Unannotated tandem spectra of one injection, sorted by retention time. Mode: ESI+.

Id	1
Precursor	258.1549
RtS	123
[84.9967,100.0]
[105.0391,10.6]
[121.0387,5.3]
[137.0724,6.0]
[144.0769,7.4]
[184.0510,6.8]
[185.0849,7.7]
[199.0766,10.9]
[256.1543,6.5]
[258.1515,19.1]

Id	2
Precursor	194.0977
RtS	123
[77.0052,4.2]
[79.0224,14.8]
[103.0251,13.1]
[105.0408,100.0]
[106.0439,8.4]
[121.0491,3.2]
[127.0070,3.8]
[134.0718,3.6]
[179.0605,3.9]

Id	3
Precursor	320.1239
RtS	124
[105.0405,63.9]
[125.9977,29.2]
[127.0068,38.7]
[185.0781,100.0]
[186.0832,23.8]
[222.1305,42.7]
[232.1171,37.3]
[250.1287,30.7]
[276.1310,24.3]
[318.1031,23.5]

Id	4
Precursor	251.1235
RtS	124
[84.0125,18.0]
[103.0249,5.3]
[105.0407,100.0]
[106.0444,8.0]
[122.0691,5.0]
[146.0724,4.4]
[234.0955,12.1]

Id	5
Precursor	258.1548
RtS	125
[84.0495,6.4]
[84.9965,100.0]
[104.0788,4.3]
[105.0401,12.6]
[119.0597,5.1]
[124.0127,4.1]
[144.0553,4.6]
[144.0773,14.5]
[199.0765,13.4]
[220.1326,5.5]

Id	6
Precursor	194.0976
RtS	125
[77.0070,3.8]
[79.0216,10.6]
[103.0257,21.9]
[105.0150,6.0]
[105.0408,100.0]
[106.0456,4.8]
[121.0492,3.7]
[149.0461,4.5]
[177.0813,5.0]
[179.0592,5.2]

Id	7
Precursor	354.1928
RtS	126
[95.0551,19.9]
[105.0410,20.5]
[119.0324,14.6]
[123.0546,14.3]
[136.0614,83.8]
[166.0383,24.7]
[182.0711,100.0]
[185.0783,16.3]
[229.1159,18.9]
[354.1908,14.9]

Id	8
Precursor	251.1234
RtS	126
[84.0127,15.9]
[103.0253,5.5]
[105.0406,100.0]
[106.0440,8.1]
[122.0701,4.5]
[130.0235,3.3]
[234.0954,12.6]

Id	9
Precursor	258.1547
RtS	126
[84.9966,100.0]
[86.0657,5.1]
[105.0408,15.2]
[107.0591,4.7]
[127.0041,4.7]
[144.0566,6.6]
[199.0776,17.4]
[220.1339,5.0]
[238.1455,6.3]
[256.1581,5.4]

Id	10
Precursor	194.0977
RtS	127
[77.0049,5.1]
[79.0213,15.6]
[103.0245,17.7]
[105.0405,100.0]
[106.0429,7.8]
[121.0495,9.3]
[149.0471,8.4]
[177.0798,12.1]
[179.0117,4.0]
[179.0596,6.7]

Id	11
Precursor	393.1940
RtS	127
[105.0406,18.7]
[120.0533,3.6]
[127.0056,5.6]
[185.0778,3.0]
[231.1320,100.0]
[232.1351,18.2]
[261.1454,4.9]
[393.1941,20.8]

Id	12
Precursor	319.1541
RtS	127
[105.0409,58.9]
[121.0381,9.7]
[125.9981,12.7]
[127.0054,12.9]
[171.0904,9.2]
[185.0764,20.5]
[225.0848,13.8]
[253.0804,18.0]
[317.0994,12.1]
[319.1540,100.0]

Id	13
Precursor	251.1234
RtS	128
[84.0125,19.5]
[103.0252,3.8]
[105.0406,100.0]
[106.0441,7.8]
[122.0687,5.1]
[234.0955,14.8]

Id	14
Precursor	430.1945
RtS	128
[127.0056,12.4]
[291.1023,10.5]
[309.1145,80.5]
[310.1170,12.8]
[327.1258,100.0]
[328.1298,19.9]
[329.1232,6.9]
[368.1913,9.8]
[386.2021,38.2]
[387.2062,9.1]

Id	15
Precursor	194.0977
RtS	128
[77.0052,5.5]
[79.0224,12.7]
[103.0251,14.4]
[105.0147,4.1]
[105.0408,100.0]
[106.0436,7.7]
[121.0484,6.1]
[127.0063,4.4]
[177.0801,9.1]
[179.0591,7.4]

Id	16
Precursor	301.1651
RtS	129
[98.0655,11.7]
[102.0270,4.2]
[105.0410,22.7]
[116.0437,6.8]
[158.0943,100.0]
[159.0983,6.9]
[195.0937,6.6]
[237.0484,4.4]
[273.0730,5.4]
[286.1300,6.2]

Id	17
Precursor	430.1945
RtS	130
[127.0063,13.6]
[291.1028,8.7]
[309.1146,77.8]
[310.1173,14.7]
[327.1263,100.0]
[328.1295,16.6]
[329.1240,7.9]
[368.1920,9.5]
[386.2021,29.7]
[387.2056,8.9]

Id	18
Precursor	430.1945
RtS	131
[127.0058,11.8]
[291.1031,10.3]
[309.1148,66.0]
[310.1176,14.8]
[327.1260,100.0]
[328.1298,18.9]
[329.1251,6.2]
[368.1888,5.9]
[386.2019,32.0]
[387.2062,7.1]

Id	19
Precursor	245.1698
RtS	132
[84.9962,52.6]
[86.0647,77.1]
[99.0385,16.4]
[103.0252,21.9]
[105.0411,100.0]
[123.0636,20.1]
[141.0418,13.4]
[197.0505,24.7]
[215.0635,14.1]
[215.0978,15.0]

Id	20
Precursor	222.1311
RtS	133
[79.0216,4.6]
[103.0243,10.3]
[105.0407,100.0]
[106.0434,7.3]
[120.0533,4.1]
[204.1190,27.2]

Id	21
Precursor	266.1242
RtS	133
[84.9967,100.0]
[105.0046,27.7]
[105.0410,65.5]
[120.0535,16.3]
[132.0561,12.2]
[144.0775,11.1]
[204.1194,14.4]
[207.0466,16.2]
[222.1326,9.3]
[250.1271,10.9]

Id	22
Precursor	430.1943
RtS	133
[127.0058,13.0]
[275.1618,7.1]
[291.1035,10.2]
[309.1147,71.0]
[310.1169,14.4]
[327.1259,100.0]
[328.1295,21.2]
[368.1903,8.2]
[386.2015,29.6]
[387.2055,7.8]

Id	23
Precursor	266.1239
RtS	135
[84.9970,100.0]
[105.0048,27.1]
[105.0406,37.4]
[120.0532,14.6]
[121.0567,11.1]
[144.0768,13.4]
[152.0479,7.8]
[204.1180,9.9]
[207.0476,10.9]
[266.1238,9.3]

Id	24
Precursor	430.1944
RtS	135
[127.0068,12.0]
[275.1614,9.8]
[291.1024,8.6]
[309.1148,67.2]
[310.1185,15.5]
[327.1260,100.0]
[328.1290,17.9]
[368.1911,8.3]
[386.2023,28.9]
[387.2053,8.3]

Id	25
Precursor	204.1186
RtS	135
[79.0219,5.7]
[103.0257,17.7]
[105.0411,100.0]
[106.0442,7.9]
[115.0273,7.2]
[118.0382,3.7]
[120.0521,3.8]
[146.0365,5.4]
[185.0860,5.6]
[204.1181,11.8]

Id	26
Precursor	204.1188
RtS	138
[77.0054,3.5]
[79.0213,8.5]
[103.0245,13.8]
[105.0408,100.0]
[106.0442,6.0]
[121.0737,3.1]
[204.1189,11.5]

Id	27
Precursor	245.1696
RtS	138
[84.9965,35.6]
[86.0645,100.0]
[103.0244,23.7]
[105.0412,98.3]
[170.0387,13.6]
[173.0487,12.0]
[197.0506,49.2]
[198.0555,10.4]
[215.0628,37.0]
[243.1331,13.0]

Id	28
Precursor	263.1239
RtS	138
[70.0309,5.4]
[93.0397,4.0]
[103.0243,14.1]
[105.0406,18.1]
[116.0424,26.8]
[120.0535,100.0]
[121.0568,8.0]
[144.0560,32.8]
[243.1329,4.8]
[261.1442,3.7]

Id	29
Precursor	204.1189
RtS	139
[77.0052,4.5]
[79.0222,10.3]
[103.0247,13.9]
[105.0154,4.3]
[105.0408,100.0]
[106.0447,4.7]
[121.0742,3.9]
[204.1180,7.6]

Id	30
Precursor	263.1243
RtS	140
[70.0308,5.1]
[103.0248,13.2]
[105.0406,19.9]
[116.0422,25.7]
[120.0534,100.0]
[121.0557,9.1]
[143.0490,4.0]
[144.0561,35.9]
[145.0591,5.1]
[261.1458,5.0]

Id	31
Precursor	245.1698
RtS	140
[69.0353,7.6]
[84.9965,28.2]
[86.0650,74.9]
[103.0250,15.3]
[105.0413,100.0]
[106.0454,10.6]
[141.0408,11.1]
[144.0546,7.9]
[148.0509,8.5]
[215.0995,14.8]

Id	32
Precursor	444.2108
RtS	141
[124.9902,7.1]
[127.0060,12.9]
[291.1042,15.0]
[309.1148,100.0]
[310.1186,22.3]
[323.1320,9.6]
[341.1427,96.5]
[342.1460,21.8]
[368.1911,11.7]
[400.2191,25.1]

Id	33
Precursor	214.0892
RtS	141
[116.0429,10.8]
[126.0645,3.1]
[127.0052,6.5]
[141.0526,3.1]
[144.0410,100.0]
[145.0439,6.3]
[151.0085,3.6]
[214.0893,17.5]

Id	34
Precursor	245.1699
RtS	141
[69.0352,10.1]
[84.9963,14.8]
[86.0649,98.9]
[103.0247,18.6]
[105.0409,100.0]
[106.0450,11.4]
[141.0412,10.6]
[148.0515,15.6]
[173.0493,14.6]
[215.0995,32.2]

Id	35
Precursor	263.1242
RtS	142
[70.0315,5.7]
[103.0248,12.3]
[105.0408,20.1]
[116.0429,23.3]
[120.0536,100.0]
[121.0560,7.2]
[144.0562,59.9]
[145.0593,6.5]
[199.1035,4.3]
[261.1444,4.8]

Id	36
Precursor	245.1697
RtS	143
[84.9968,11.2]
[86.0647,49.8]
[96.0131,9.5]
[103.0250,27.9]
[105.0409,100.0]
[106.0446,8.3]
[144.0573,12.8]
[148.0523,8.1]
[171.0329,10.7]
[215.0990,19.7]

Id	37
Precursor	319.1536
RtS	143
[105.0408,67.9]
[153.0421,7.5]
[167.0598,5.6]
[197.0721,8.1]
[235.0702,5.3]
[253.0814,24.3]
[271.0942,8.3]
[281.0792,5.3]
[299.0901,5.3]
[319.1536,100.0]

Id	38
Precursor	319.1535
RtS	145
[105.0409,80.7]
[106.0449,8.9]
[127.0053,6.7]
[153.0420,6.2]
[167.0578,5.0]
[185.0778,6.7]
[197.0715,7.4]
[253.0816,9.7]
[317.1764,4.8]
[319.1537,100.0]

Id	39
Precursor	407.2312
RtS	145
[164.0842,53.6]
[196.1135,22.0]
[210.0934,18.4]
[212.1095,39.6]
[230.1213,99.9]
[277.1406,20.9]
[323.1847,100.0]
[324.1878,19.8]
[353.1970,23.8]
[371.2077,26.2]

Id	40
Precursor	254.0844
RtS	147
[99.0372,7.2]
[105.0407,100.0]
[106.0440,6.9]
[112.0471,16.9]
[168.0409,6.4]
[204.1190,37.7]
[234.1317,28.2]
[235.1347,6.2]
[239.0651,6.7]
[254.0852,15.2]

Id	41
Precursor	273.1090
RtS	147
[198.0591,15.1]
[209.0525,13.4]
[222.0609,45.6]
[223.0672,11.4]
[224.0764,36.7]
[225.0842,48.0]
[235.0694,12.1]
[237.0856,35.0]
[255.0972,100.0]
[256.1003,14.6]

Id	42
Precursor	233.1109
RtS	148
[103.0246,7.8]
[105.0408,72.3]
[116.0426,9.1]
[117.0422,8.1]
[143.0479,8.2]
[144.0433,100.0]
[144.0515,98.8]
[145.0465,9.3]
[214.0888,33.1]
[231.1317,17.5]

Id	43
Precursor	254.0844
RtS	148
[91.0227,10.0]
[103.0242,9.6]
[105.0407,100.0]
[112.0474,12.7]
[197.0522,20.4]
[204.1182,22.7]
[208.0930,15.8]
[211.0688,11.8]
[234.1320,16.8]
[239.0644,26.3]

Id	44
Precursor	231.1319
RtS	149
[79.0215,6.5]
[103.0248,10.1]
[105.0408,100.0]
[106.0445,7.0]
[109.0471,5.9]
[144.0540,14.5]
[214.0892,3.4]
[231.1318,28.2]

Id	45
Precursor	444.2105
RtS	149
[127.0060,13.2]
[291.1028,9.7]
[309.1151,67.9]
[310.1176,12.8]
[323.1309,7.4]
[341.1425,100.0]
[342.1459,20.7]
[368.1917,8.0]
[400.2189,28.5]
[402.2328,8.2]

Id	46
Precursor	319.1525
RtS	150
[103.0251,4.5]
[105.0408,81.2]
[106.0434,5.7]
[139.0256,9.1]
[153.0408,5.1]
[183.0563,6.4]
[215.0846,4.5]
[303.1561,3.7]
[317.1750,4.8]
[319.1531,100.0]

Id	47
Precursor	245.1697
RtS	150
[79.0220,5.4]
[84.9962,8.3]
[86.0649,37.7]
[103.0257,8.4]
[105.0408,100.0]
[106.0450,10.0]
[144.0570,15.8]
[185.0820,5.6]
[227.1008,8.4]
[228.0833,23.5]

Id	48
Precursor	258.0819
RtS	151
[84.9967,53.6]
[100.0095,24.1]
[103.0248,12.9]
[105.0409,91.2]
[114.0267,8.6]
[132.0399,14.6]
[144.0563,18.7]
[160.0380,18.9]
[188.0348,100.0]
[258.0816,26.9]

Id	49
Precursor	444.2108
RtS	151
[86.0646,13.2]
[127.0056,29.6]
[185.0758,14.9]
[309.1145,59.7]
[310.1184,12.0]
[323.1305,13.5]
[341.1425,100.0]
[342.1457,24.1]
[400.2187,29.4]
[402.2346,18.7]

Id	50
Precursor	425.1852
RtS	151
[116.0429,20.3]
[120.0536,20.5]
[198.0717,19.8]
[246.0962,18.2]
[263.1238,18.9]
[264.1084,100.0]
[265.1118,15.9]
[341.1393,65.6]
[389.1625,60.4]
[390.1655,14.6]

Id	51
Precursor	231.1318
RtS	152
[79.0216,5.5]
[103.0248,11.0]
[105.0408,100.0]
[106.0442,6.7]
[109.0473,6.8]
[213.1199,8.9]
[231.1318,31.2]

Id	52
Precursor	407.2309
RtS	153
[86.0650,16.9]
[164.0846,54.2]
[196.1135,25.8]
[210.0936,19.2]
[212.1097,36.7]
[230.1220,81.8]
[323.1850,100.0]
[324.1891,23.5]
[353.1971,20.6]
[371.2072,24.0]

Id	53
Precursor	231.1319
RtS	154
[79.0217,4.3]
[103.0244,7.7]
[105.0408,100.0]
[106.0445,5.5]
[109.0471,7.3]
[127.0051,4.6]
[144.0417,6.3]
[213.1201,11.5]
[231.1317,31.2]

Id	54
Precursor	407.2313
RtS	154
[86.0646,13.5]
[164.0843,53.8]
[196.1133,16.7]
[210.0937,24.3]
[212.1100,24.6]
[230.1215,64.6]
[323.1849,100.0]
[324.1871,16.6]
[353.1969,14.4]
[371.2100,18.2]

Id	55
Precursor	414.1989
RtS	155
[105.0409,12.9]
[127.0059,100.0]
[145.0189,14.4]
[185.0764,14.4]
[186.0846,14.6]
[289.1419,12.4]
[311.1305,60.1]
[312.1328,14.6]
[370.2067,50.1]
[372.2182,11.5]

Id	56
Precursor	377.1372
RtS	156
[105.0407,6.9]
[172.0651,15.7]
[198.0462,4.7]
[200.0618,5.8]
[216.0591,8.1]
[243.0713,100.0]
[244.0735,15.4]
[359.1260,5.5]
[377.1373,36.3]

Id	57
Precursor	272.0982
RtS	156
[105.0405,32.0]
[114.0262,26.8]
[128.0437,35.6]
[170.0380,37.5]
[183.0343,58.9]
[201.0461,68.5]
[202.0513,59.7]
[253.0811,100.0]
[254.0844,24.0]
[272.0991,24.6]

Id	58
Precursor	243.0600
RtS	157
[155.0372,7.2]
[156.0211,13.7]
[183.0343,100.0]
[184.0374,10.6]
[201.0464,68.9]
[202.0499,7.1]
[229.0432,3.5]
[243.0597,4.1]

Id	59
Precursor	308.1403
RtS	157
[81.0378,20.8]
[85.0328,26.7]
[91.0233,19.3]
[105.0406,49.7]
[107.0573,29.5]
[109.0727,49.3]
[133.0754,100.0]
[151.0877,86.2]
[169.1002,43.6]
[306.1596,27.0]

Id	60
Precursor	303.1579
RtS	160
[103.0249,5.7]
[105.0408,100.0]
[106.0444,7.3]
[144.0772,16.8]
[163.0638,4.2]
[181.0765,11.0]
[199.0877,4.3]
[285.1465,14.7]
[301.1426,8.5]
[303.1578,85.7]

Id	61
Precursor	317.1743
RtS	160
[103.0253,5.3]
[105.0408,80.1]
[106.0443,4.8]
[109.0478,6.6]
[213.1189,8.4]
[231.1320,30.7]
[232.1354,4.2]
[301.1797,5.2]
[315.1579,4.6]
[317.1742,100.0]

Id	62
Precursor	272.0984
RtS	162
[84.9970,18.4]
[105.0408,35.4]
[128.0443,34.7]
[144.0560,13.2]
[183.0347,74.4]
[201.0468,78.8]
[202.0512,48.2]
[253.0817,100.0]
[254.0849,21.2]
[272.0986,21.5]

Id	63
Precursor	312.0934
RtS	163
[105.0409,40.4]
[137.0195,14.2]
[164.0447,12.8]
[165.0521,11.4]
[185.0776,13.4]
[250.0893,100.0]
[263.1605,11.9]
[281.1726,15.7]
[294.0820,26.5]
[310.1884,13.7]

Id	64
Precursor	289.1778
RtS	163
[105.0411,71.6]
[106.0444,5.8]
[128.0441,8.3]
[149.0830,6.6]
[167.0957,8.0]
[185.1076,5.6]
[202.0518,11.7]
[271.1668,13.8]
[272.0989,9.4]
[289.1780,100.0]

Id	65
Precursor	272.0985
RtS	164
[105.0407,30.9]
[144.0561,28.4]
[183.0345,69.0]
[184.0376,11.9]
[201.0466,80.0]
[202.0506,17.9]
[252.1234,12.0]
[253.0817,100.0]
[254.0847,22.1]
[270.1347,19.2]

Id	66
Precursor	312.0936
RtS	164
[105.0409,22.0]
[121.0483,13.8]
[122.0569,22.0]
[185.0772,16.2]
[245.1486,71.5]
[246.1515,14.7]
[263.1609,81.1]
[264.1644,15.3]
[281.1723,100.0]
[282.1759,18.7]

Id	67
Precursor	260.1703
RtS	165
[79.0216,6.3]
[84.9969,21.1]
[103.0254,8.9]
[105.0408,100.0]
[106.0442,11.4]
[144.0409,11.7]
[155.0584,12.1]
[171.0694,5.7]
[199.1039,10.4]
[241.1171,14.9]

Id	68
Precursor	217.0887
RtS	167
[83.0169,44.2]
[91.0235,12.8]
[95.0555,14.5]
[101.0297,18.8]
[105.0409,54.4]
[111.0158,66.8]
[113.0317,21.8]
[127.0493,17.6]
[155.0466,100.0]
[173.0592,43.2]

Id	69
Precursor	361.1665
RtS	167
[105.0409,55.3]
[181.0763,13.5]
[185.0771,4.2]
[241.1381,3.8]
[285.1462,12.9]
[303.1580,5.1]
[342.1705,3.6]
[345.1707,10.4]
[359.1876,5.2]
[361.1663,100.0]

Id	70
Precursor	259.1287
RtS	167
[84.9967,100.0]
[99.0143,8.8]
[105.0409,53.8]
[144.0769,9.1]
[199.1032,21.3]
[201.0928,10.4]
[239.1001,5.9]
[241.1176,12.5]
[257.1129,13.1]
[259.1295,17.3]

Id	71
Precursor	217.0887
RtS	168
[83.0174,39.5]
[99.0150,7.5]
[101.0303,19.1]
[105.0408,26.3]
[111.0156,64.9]
[113.0318,25.2]
[127.0488,16.7]
[155.0466,100.0]
[173.0593,40.0]
[217.0885,7.9]

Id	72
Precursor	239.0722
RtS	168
[105.0403,100.0]
[106.0438,10.4]
[107.0326,11.5]
[120.0531,25.8]
[127.0068,10.2]
[134.0703,35.1]
[165.0321,11.4]
[181.0654,9.9]
[222.1105,23.0]
[239.0726,51.3]

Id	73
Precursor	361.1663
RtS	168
[105.0409,76.7]
[121.0374,11.7]
[181.0764,16.3]
[185.0773,12.4]
[239.1229,9.3]
[241.1381,12.0]
[285.1455,15.3]
[345.1709,10.1]
[359.1871,24.7]
[361.1668,100.0]

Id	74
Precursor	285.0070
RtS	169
[92.0187,75.3]
[105.0411,12.6]
[108.0158,100.0]
[129.9904,10.4]
[155.9880,84.4]
[201.0464,7.3]
[247.1649,17.2]
[253.0814,22.0]
[265.1767,10.8]
[283.1878,14.0]

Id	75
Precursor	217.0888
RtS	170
[83.0172,52.8]
[99.0147,11.9]
[101.0299,18.2]
[105.0407,33.1]
[111.0158,71.7]
[113.0312,21.1]
[127.0488,23.7]
[155.0466,100.0]
[156.0503,8.2]
[173.0590,43.0]

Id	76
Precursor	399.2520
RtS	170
[70.0311,11.9]
[86.0649,6.4]
[127.0602,91.1]
[128.0636,8.6]
[155.0579,100.0]
[156.0613,8.7]
[183.1285,11.2]
[240.1533,7.0]
[330.1816,5.3]
[358.1771,12.2]

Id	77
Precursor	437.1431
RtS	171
[117.0270,89.6]
[127.0060,46.9]
[130.0385,89.9]
[161.9991,56.6]
[179.0272,56.6]
[185.0767,89.3]
[186.0842,52.7]
[206.1345,100.0]
[294.1215,64.4]
[435.2085,56.3]

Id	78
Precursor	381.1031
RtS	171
[84.0127,23.6]
[91.0232,19.8]
[105.0410,19.3]
[127.0061,31.6]
[130.0372,18.9]
[133.9928,16.5]
[162.9984,24.3]
[185.0775,31.3]
[364.1819,100.0]
[365.1852,23.1]

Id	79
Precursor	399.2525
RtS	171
[70.0314,14.6]
[105.0407,14.0]
[127.0064,12.6]
[127.0603,85.1]
[144.0557,17.5]
[155.0581,100.0]
[156.0601,11.8]
[183.1273,12.3]
[185.0769,17.3]
[358.1780,13.1]

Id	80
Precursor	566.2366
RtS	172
[120.0534,27.6]
[161.9990,84.8]
[169.1031,27.7]
[184.0691,35.4]
[185.0774,100.0]
[186.0855,78.0]
[230.0775,43.6]
[230.1214,32.8]
[293.1374,31.9]
[520.3145,32.0]

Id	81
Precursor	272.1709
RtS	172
[84.9969,6.4]
[105.0409,22.1]
[156.0211,5.9]
[183.0345,79.5]
[184.0380,12.7]
[201.0468,87.1]
[202.0495,12.9]
[238.0573,10.7]
[253.0816,100.0]
[254.0843,20.7]

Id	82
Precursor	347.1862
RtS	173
[103.0249,2.8]
[105.0408,46.4]
[106.0441,4.0]
[125.0440,2.9]
[181.0766,2.4]
[195.0930,3.5]
[225.1065,4.2]
[247.1280,5.5]
[329.1749,3.5]
[347.1863,100.0]

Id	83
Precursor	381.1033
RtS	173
[105.0407,100.0]
[125.9979,21.7]
[127.0062,39.1]
[174.0542,24.7]
[185.0776,60.2]
[186.0840,26.6]
[202.1018,26.1]
[361.1680,21.3]
[379.1733,34.6]
[379.2117,39.2]

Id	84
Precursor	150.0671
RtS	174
[77.0061,21.3]
[79.0215,24.4]
[95.0193,13.9]
[103.0247,29.5]
[104.0307,3.8]
[105.0159,12.4]
[105.0411,100.0]
[106.0449,3.2]

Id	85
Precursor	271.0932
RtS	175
[105.0409,13.2]
[156.0211,5.8]
[183.0344,83.9]
[184.0383,9.8]
[201.0466,94.3]
[202.0494,10.0]
[229.0426,4.8]
[238.0577,13.6]
[253.0817,100.0]
[254.0846,15.9]

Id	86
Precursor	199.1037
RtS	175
[77.0058,6.8]
[79.0093,31.1]
[91.0230,6.4]
[93.0392,5.9]
[95.0288,11.9]
[103.0250,13.3]
[105.0407,78.3]
[107.0314,56.5]
[108.0390,51.8]
[199.1035,100.0]

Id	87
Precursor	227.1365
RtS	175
[79.0216,16.0]
[103.0251,9.4]
[105.0409,100.0]
[107.0203,14.6]
[123.0642,19.8]
[131.0590,12.0]
[145.0761,15.7]
[149.0722,9.8]
[163.0892,13.9]
[227.1365,84.3]

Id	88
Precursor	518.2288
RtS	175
[127.0061,47.1]
[158.0951,10.3]
[185.0773,32.6]
[186.0847,18.8]
[415.1615,34.4]
[416.1639,10.1]
[474.2375,100.0]
[475.2399,32.8]
[476.2489,22.2]
[518.2320,9.0]

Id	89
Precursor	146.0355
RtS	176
[65.0031,4.5]
[89.0081,3.9]
[90.0159,7.6]
[91.0235,100.0]
[92.0270,5.4]
[117.0295,64.7]
[118.0373,76.1]
[119.0413,7.5]

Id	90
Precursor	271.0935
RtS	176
[105.0411,28.5]
[127.0064,6.0]
[156.0217,5.7]
[183.0347,77.5]
[184.0377,10.6]
[201.0462,87.5]
[202.0497,9.8]
[238.0574,11.3]
[253.0821,100.0]
[254.0847,11.3]

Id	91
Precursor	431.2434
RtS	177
[86.0648,37.1]
[102.0263,15.9]
[105.0408,16.1]
[132.0766,26.4]
[143.0932,100.0]
[158.0947,16.7]
[171.0916,26.7]
[185.0763,22.7]
[197.1082,34.4]
[243.1181,48.4]

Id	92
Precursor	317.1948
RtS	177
[98.0666,15.4]
[105.0408,21.2]
[130.0249,5.8]
[132.0547,9.3]
[144.0560,9.2]
[158.0943,100.0]
[159.0686,21.2]
[159.0979,7.3]
[269.0780,5.9]
[315.1585,12.7]

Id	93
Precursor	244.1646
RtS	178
[85.0445,13.5]
[105.0408,81.6]
[111.0630,22.0]
[148.0876,17.0]
[160.0890,96.2]
[187.1024,14.2]
[201.1195,14.5]
[215.1359,20.3]
[242.1487,18.0]
[244.1642,100.0]

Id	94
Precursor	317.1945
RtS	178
[105.0410,68.3]
[158.0942,78.8]
[185.0798,9.4]
[199.0315,10.2]
[223.0696,19.4]
[251.0665,18.5]
[255.1631,8.6]
[269.0771,28.9]
[297.0748,10.1]
[315.1952,100.0]

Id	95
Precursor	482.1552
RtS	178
[111.9933,21.8]
[169.0207,6.9]
[177.0152,8.7]
[200.0331,12.2]
[206.0440,7.6]
[215.0303,34.0]
[218.0455,100.0]
[219.0471,15.7]
[303.0683,7.4]
[321.0795,8.3]

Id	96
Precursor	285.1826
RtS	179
[105.0409,33.6]
[106.0445,2.1]
[124.0596,3.1]
[138.0667,4.1]
[163.1003,8.6]
[181.1127,8.2]
[192.1176,2.0]
[194.1214,2.6]
[204.1191,3.6]
[285.1829,100.0]

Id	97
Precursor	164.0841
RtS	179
[77.0057,10.5]
[79.0214,15.6]
[95.0188,5.4]
[103.0249,25.0]
[105.0157,8.2]
[105.0409,100.0]
[106.0444,8.7]

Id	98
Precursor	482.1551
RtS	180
[111.9933,25.2]
[177.0149,9.8]
[185.0766,10.7]
[200.0331,11.5]
[206.0444,8.2]
[215.0300,29.0]
[218.0452,100.0]
[219.0463,16.2]
[303.0668,7.1]
[328.1792,12.9]

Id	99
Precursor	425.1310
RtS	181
[84.0125,45.4]
[111.9934,37.4]
[115.0263,60.0]
[116.0337,44.4]
[133.9926,52.9]
[149.0173,95.0]
[158.0035,53.5]
[177.0156,83.8]
[191.0323,100.0]
[218.0452,67.1]

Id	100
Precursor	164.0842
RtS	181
[77.0060,11.6]
[79.0214,8.8]
[91.0235,6.6]
[95.0186,8.2]
[103.0241,30.2]
[104.0200,5.0]
[105.0145,5.0]
[105.0406,100.0]
[107.0440,5.0]
[120.0510,5.5]

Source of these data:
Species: Clitocybe nebularis
Instrument: impact HD
Study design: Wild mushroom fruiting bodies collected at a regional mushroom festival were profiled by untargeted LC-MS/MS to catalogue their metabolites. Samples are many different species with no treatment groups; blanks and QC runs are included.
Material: mushroom fruiting body tissue
Setting: wild collected, mushroom festival, rural
Extract: methanol
Title: Mount Pisgah Mushrooms 2019 Samples
Repository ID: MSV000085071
